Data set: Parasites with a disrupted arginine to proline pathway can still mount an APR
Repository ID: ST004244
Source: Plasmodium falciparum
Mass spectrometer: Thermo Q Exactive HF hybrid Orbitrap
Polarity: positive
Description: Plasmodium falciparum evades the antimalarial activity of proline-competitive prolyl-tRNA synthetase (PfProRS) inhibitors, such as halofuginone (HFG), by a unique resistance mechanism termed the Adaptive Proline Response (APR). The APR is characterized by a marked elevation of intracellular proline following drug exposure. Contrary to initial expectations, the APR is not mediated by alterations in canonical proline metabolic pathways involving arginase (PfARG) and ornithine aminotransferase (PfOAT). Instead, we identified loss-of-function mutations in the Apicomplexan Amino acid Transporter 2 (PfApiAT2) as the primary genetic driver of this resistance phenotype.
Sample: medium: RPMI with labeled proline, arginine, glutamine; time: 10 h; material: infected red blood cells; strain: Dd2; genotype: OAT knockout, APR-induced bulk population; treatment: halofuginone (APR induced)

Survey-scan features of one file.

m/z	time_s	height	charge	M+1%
594.581	117	4.5e5	1	36
354.284	117	4.4e5	-	-
641.259	117	4.0e5	1	41
566.550	117	1.0e6	1	39
119.086	117	9.6e5	-	-
564.534	117	3.8e5	1	32
568.566	118	1.1e6	1	43
548.540	118	4.3e5	-	-
538.519	118	2.8e6	-	-
135.080	118	1.4e6	-	-
269.128	118	1.3e6	1	17
406.206	118	4.7e5	-	-
328.320	118	4.0e5	-	-
540.535	119	5.3e5	1	42
265.003	119	3.3e6	-	-
520.508	119	1.7e6	1	35
186.222	119	1.1e6	-	-
539.522	119	1.1e6	-	-
91.054	119	7.9e5	-	-
135.080	119	3.8e6	-	-
100.076	119	3.4e6	-	-
295.117	119	1.3e6	-	-
163.075	119	1.1e6	1	11
107.085	119	1.0e6	-	-
103.801	119	8.5e5	-	-
239.127	119	7.3e5	-	-
133.065	119	5.0e5	-	-
488.300	119	3.7e5	-	-
437.192	120	2.9e6	1	24
667.335	120	1.7e6	1	24
397.200	120	1.4e6	1	25
120.089	120	1.3e6	-	-
91.054	120	9.9e5	1	9
637.623	120	9.8e5	1	40
282.141	120	8.4e5	-	-
118.065	120	8.1e5	1	9
103.802	120	7.9e5	-	-
275.257	120	5.5e5	1	21
456.191	120	5.2e5	-	-
108.058	120	4.6e5	-	-
108.059	120	4.2e5	-	-
136.021	120	4.0e5	-	-
387.192	121	3.0e6	1	22
455.188	121	2.7e6	-	-
433.206	121	2.1e6	1	24
478.264	121	1.5e6	1	23
244.190	121	7.6e5	-	-
261.242	121	4.9e5	1	20
155.070	121	4.3e5	-	-
112.557	121	4.2e5	-	-
208.169	121	4.1e5	-	-
209.153	121	4.0e5	-	-
226.180	121	1.6e6	-	-
102.128	122	1.2e6	-	-
378.357	122	7.0e5	1	23
420.346	122	5.4e5	1	30
217.107	122	4.8e5	-	-
247.226	122	1.2e6	-	-
192.138	123	2.4e6	1	14
237.992	124	9.9e5	-	-
364.341	124	1.8e6	1	22
310.061	124	1.8e6	1	6
501.988	124	7.9e5	-	-
223.976	124	7.0e5	-	-
266.000	124	4.5e5	-	-
100.075	124	3.4e6	-	-
446.217	124	2.2e6	1	26
429.190	124	1.8e6	1	25
350.326	124	1.4e6	1	20
347.315	124	9.1e5	1	20
354.336	124	8.5e5	1	23
284.294	124	8.5e5	1	20
333.299	124	8.2e5	1	18
338.092	124	3.7e5	-	-
256.118	124	1.5e6	1	10
228.232	124	1.5e6	1	18
249.206	124	9.7e5	-	-
224.091	124	8.6e5	-	-
390.313	124	4.0e5	-	-
336.310	125	3.9e6	1	21
319.283	125	3.0e6	1	18
277.200	125	1.7e6	1	17
171.138	125	1.6e6	1	10
294.227	125	1.4e6	1	15
717.612	125	1.1e6	1	49
514.239	125	1.0e6	1	29
352.320	125	9.1e5	1	25
445.185	125	6.9e5	1	33
151.096	125	4.4e5	-	-
100.076	125	3.5e6	-	-
462.211	125	6.9e5	1	26
307.247	125	5.9e5	-	-
256.263	125	4.7e5	-	-
169.086	125	4.7e5	-	-
322.294	126	6.5e5	1	18
305.268	126	5.6e5	1	22
291.252	126	2.1e6	1	18
308.279	126	2.0e6	1	15
75.737	126	5.3e5	-	-
121.101	126	3.8e5	-	-
408.367	126	1.6e6	1	30
123.081	126	1.3e6	-	-
101.060	126	8.8e5	-	-
279.180	126	7.2e5	-	-
97.065	126	7.0e5	-	-
422.383	126	6.8e5	1	28
577.446	126	5.9e5	2	66
490.384	126	5.6e5	2	47
277.237	126	5.6e5	-	-
141.091	126	5.2e5	-	-
606.467	126	4.7e5	2	61
235.190	126	4.6e5	-	-
294.263	126	4.6e5	-	-
166.086	126	4.5e5	-	-
221.138	126	4.5e5	-	-
436.399	126	4.3e5	-	-
233.174	126	4.0e5	-	-
558.244	126	4.0e5	-	-
380.336	127	3.6e6	1	23
424.362	127	3.5e6	1	21
328.320	127	3.4e6	1	21
183.078	127	2.7e6	1	8
315.133	127	2.7e6	1	17
279.093	127	2.2e6	1	20
394.352	127	1.8e6	1	21
468.389	127	1.8e6	1	29
172.169	127	1.7e6	1	11
452.394	127	1.6e6	1	23
438.378	127	1.5e6	1	24
363.310	127	1.5e6	1	22
448.232	127	1.2e6	1	24
195.088	127	1.2e6	1	9
286.273	127	1.1e6	1	18
293.195	127	1.0e6	1	14
431.205	127	9.2e5	1	29
361.138	127	8.5e5	1	24
468.243	127	7.9e5	1	25
519.405	127	7.8e5	2	52
496.420	127	7.6e5	1	30
548.426	127	7.5e5	2	55
368.263	127	7.0e5	-	-
200.201	127	6.7e5	-	-
336.325	127	6.7e5	1	20
297.133	127	6.6e5	1	18
329.149	127	6.5e5	-	-
324.289	127	5.8e5	-	-
235.154	127	5.5e5	-	-
211.133	127	5.5e5	-	-
466.409	127	5.2e5	-	-
298.273	127	5.2e5	-	-
345.144	127	5.2e5	-	-
377.325	127	5.0e5	-	-
391.341	127	5.0e5	-	-
283.143	127	4.9e5	-	-
361.175	127	4.9e5	-	-
109.101	127	4.9e5	-	-
186.185	127	4.7e5	-	-
354.248	127	4.4e5	-	-
155.106	127	4.4e5	-	-
461.363	127	4.1e5	2	68
480.425	127	4.1e5	-	-
512.238	127	4.1e5	-	-
153.077	127	3.8e5	-	-
310.222	127	3.8e5	-	-
326.305	127	3.1e6	1	26
255.112	127	2.5e6	-	-
301.118	127	2.4e6	1	16
258.242	127	1.1e6	1	20
214.180	127	9.2e5	1	17
314.305	127	7.7e5	1	19
375.154	127	7.5e5	1	17
482.404	127	7.5e5	1	25
282.278	127	7.4e5	1	24
107.070	127	7.0e5	-	-
183.101	127	6.4e5	-	-
95.085	127	4.8e5	-	-
230.175	127	4.6e5	-	-
512.415	127	4.6e5	-	-
230.102	127	4.4e5	-	-
89.060	127	4.3e5	-	-
333.144	127	1.2e6	1	23
575.502	127	6.1e5	1	40
377.170	127	5.5e5	1	36
245.138	127	5.4e5	-	-
171.149	127	2.0e6	1	11
603.534	127	1.4e6	1	44
601.518	127	9.5e5	1	42
231.122	127	8.8e5	-	-
313.273	127	8.6e5	-	-
577.518	127	8.4e5	1	41
212.164	127	8.2e5	-	-
181.026	127	7.5e5	-	-
377.044	127	4.7e5	-	-
599.503	127	4.5e5	1	48
147.931	128	1.5e6	-	-
149.931	128	1.4e6	-	-
188.957	128	1.3e6	-	-
190.957	128	1.2e6	-	-
217.107	128	1.1e6	1	12
235.117	128	4.2e5	-	-
401.340	128	4.2e5	-	-
172.133	128	5.7e5	-	-
203.091	128	9.4e5	-	-
339.288	128	7.4e5	1	22
167.107	128	4.8e5	-	-
499.056	128	4.3e5	-	-
385.346	128	3.8e5	-	-
728.168	129	1.0e6	1	43
207.159	129	9.8e5	-	-
369.351	129	7.2e5	1	31
158.027	129	2.3e6	1	7
118.065	129	9.7e5	1	10
141.000	129	8.7e5	-	-
166.097	131	3.8e5	-	-
340.046	132	1.1e6	-	-
713.065	132	8.8e5	1	9
711.068	132	7.2e5	-	-
444.056	132	7.0e5	-	-
448.050	132	5.7e5	-	-
179.040	132	5.2e5	-	-
177.043	132	4.8e5	-	-
285.046	132	4.8e5	-	-
338.049	132	1.4e6	-	-
446.053	132	7.6e5	-	-
336.052	132	6.9e5	-	-
342.044	132	4.7e5	-	-
265.003	134	1.7e6	-	-
163.133	134	1.4e6	-	-
100.076	136	3.3e6	-	-
100.076	137	3.3e6	-	-
100.076	138	3.5e6	-	-
118.065	138	5.8e5	-	-
701.618	142	3.8e5	1	55
171.149	142	8.0e5	-	-
100.076	143	3.5e6	-	-
163.133	143	1.1e6	-	-
158.027	144	1.2e6	-	-
158.027	144	1.2e6	-	-
100.076	145	3.8e6	-	-
158.027	146	1.1e6	-	-
250.987	147	3.3e6	-	-
118.065	148	5.3e5	-	-
195.088	148	1.4e6	-	-
125.090	149	1.7e6	-	-
199.188	150	8.9e5	-	-
195.088	150	1.9e6	1	10
153.077	150	5.7e5	-	-
380.336	151	8.9e5	1	20
217.107	151	6.8e5	1	11
183.078	151	5.6e5	-	-
235.117	151	3.8e5	-	-
199.180	152	1.9e6	1	11
315.133	152	1.2e6	1	19
172.169	152	9.3e5	1	11
333.144	152	9.1e5	1	17
300.289	152	3.8e6	1	21
301.118	152	1.7e6	1	17
326.305	152	1.4e6	1	20
328.320	152	1.4e6	1	19
681.648	152	1.3e6	1	45
158.027	152	1.1e6	-	-
286.273	152	5.7e5	1	21
452.394	152	1.0e6	1	29
258.242	152	7.5e5	1	17
207.159	153	2.7e6	1	10
438.378	153	1.1e6	1	20
272.258	153	3.1e6	1	19
158.027	153	1.1e6	-	-
200.164	153	5.1e5	1	12
186.221	153	2.3e6	-	-
425.366	153	4.2e5	-	-
224.185	153	3.9e5	-	-
125.091	154	1.4e6	-	-
212.164	154	7.0e5	1	14
424.362	154	1.8e6	-	-
279.093	154	7.9e5	1	25
230.175	154	5.7e5	1	11
118.065	154	5.3e5	-	-
203.091	154	6.9e5	-	-
100.075	155	3.6e6	-	-
195.088	155	1.2e6	-	-
203.091	155	6.9e5	1	10
74.096	156	4.9e5	-	-
118.065	157	5.2e5	-	-
102.091	157	4.2e5	-	-
100.076	157	3.4e6	-	-
158.027	158	1.0e6	-	-
195.088	158	1.2e6	-	-
118.065	159	4.9e5	-	-
158.027	159	1.1e6	-	-
172.133	160	9.8e5	-	-
195.088	160	1.2e6	-	-
196.170	161	3.8e6	-	-
361.139	161	5.8e5	-	-
100.076	161	3.4e6	-	-
216.085	161	7.3e5	-	-
118.065	162	5.4e5	-	-
163.133	162	4.2e5	-	-
125.091	162	1.6e6	-	-
100.076	163	3.7e6	-	-
158.027	164	1.2e6	-	-
216.085	164	6.9e5	-	-
141.000	164	4.4e5	-	-
100.075	164	3.9e6	-	-
672.179	165	1.9e6	-	-
172.133	165	6.2e5	-	-
632.170	165	4.6e5	-	-
195.088	165	1.2e6	-	-
667.184	165	1.0e6	-	-
615.183	165	5.4e5	-	-
74.352	165	4.4e5	-	-
100.076	166	3.4e6	-	-
697.210	166	6.3e5	1	38
674.133	166	5.7e5	1	41
673.182	166	3.8e5	1	17
652.152	166	3.1e6	1	38
614.180	166	1.3e6	-	-
651.145	166	8.2e5	-	-
196.169	167	3.9e6	-	-
216.085	168	6.3e5	-	-
141.000	168	4.4e5	1	9
100.076	168	3.4e6	-	-
195.088	168	1.1e6	-	-
251.185	168	1.1e6	-	-
179.128	168	4.6e5	-	-
667.140	168	3.9e5	-	-
141.000	169	4.3e5	-	-
171.149	169	7.0e5	-	-
118.065	170	5.6e5	-	-
170.117	170	4.7e5	1	12
153.077	170	4.0e5	-	-
195.088	170	1.2e6	-	-
163.133	170	4.1e5	-	-
482.404	170	3.7e5	-	-
141.000	170	4.6e5	-	-
496.420	171	5.1e5	-	-
102.128	171	5.8e5	-	-
193.143	172	6.3e5	-	-
179.128	172	5.1e5	1	11
195.088	174	1.0e6	-	-
118.065	174	5.8e5	-	-
195.088	175	9.8e5	-	-
267.097	175	2.0e6	-	-
468.389	175	1.0e6	-	-
309.226	175	7.6e5	-	-
179.128	175	4.6e5	-	-
357.058	175	3.8e5	-	-
199.189	176	6.2e5	1	5
196.169	177	3.6e6	-	-
100.075	177	3.6e6	-	-
74.096	177	4.0e5	-	-
125.090	178	1.5e6	-	-
118.065	179	5.9e5	-	-
216.085	179	7.5e5	-	-
100.076	179	3.4e6	-	-
356.066	179	1.6e6	-	-
199.189	180	5.5e5	1	8
74.060	180	5.5e5	-	-
127.050	180	3.8e5	-	-
158.027	180	1.2e6	-	-
100.076	181	3.5e6	-	-
127.050	181	5.6e5	-	-
100.076	182	3.4e6	-	-
195.088	182	1.2e6	-	-
216.085	182	7.4e5	-	-
158.027	183	1.3e6	-	-
196.170	183	3.8e6	-	-
74.060	183	8.6e5	-	-
102.128	183	5.9e5	-	-
74.096	183	4.0e5	-	-
118.065	183	6.0e5	-	-
100.076	184	3.6e6	-	-
127.050	184	5.9e5	-	-
120.045	184	1.6e6	-	-
195.088	184	1.2e6	-	-
153.077	184	4.7e5	-	-
196.170	184	3.6e6	-	-
192.051	184	9.1e5	-	-
265.003	184	9.1e5	1	5
630.191	184	5.9e5	1	38
340.046	184	4.8e5	-	-
141.066	184	4.0e5	-	-
338.049	185	5.8e5	-	-
268.100	186	5.7e5	-	-
141.000	186	4.8e5	-	-
192.051	186	1.1e6	-	-
195.088	186	1.1e6	-	-
187.225	186	5.8e5	-	-
100.075	187	3.3e6	-	-
158.027	187	1.2e6	-	-
113.035	187	5.1e5	1	5
192.051	187	1.3e6	1	8
195.088	187	1.1e6	-	-
199.189	187	6.4e5	-	-
113.034	187	5.0e5	-	-
347.123	188	4.4e5	1	23
171.149	188	4.3e5	-	-
100.075	188	3.5e6	-	-
165.112	188	5.6e5	-	-
100.075	189	3.4e6	-	-
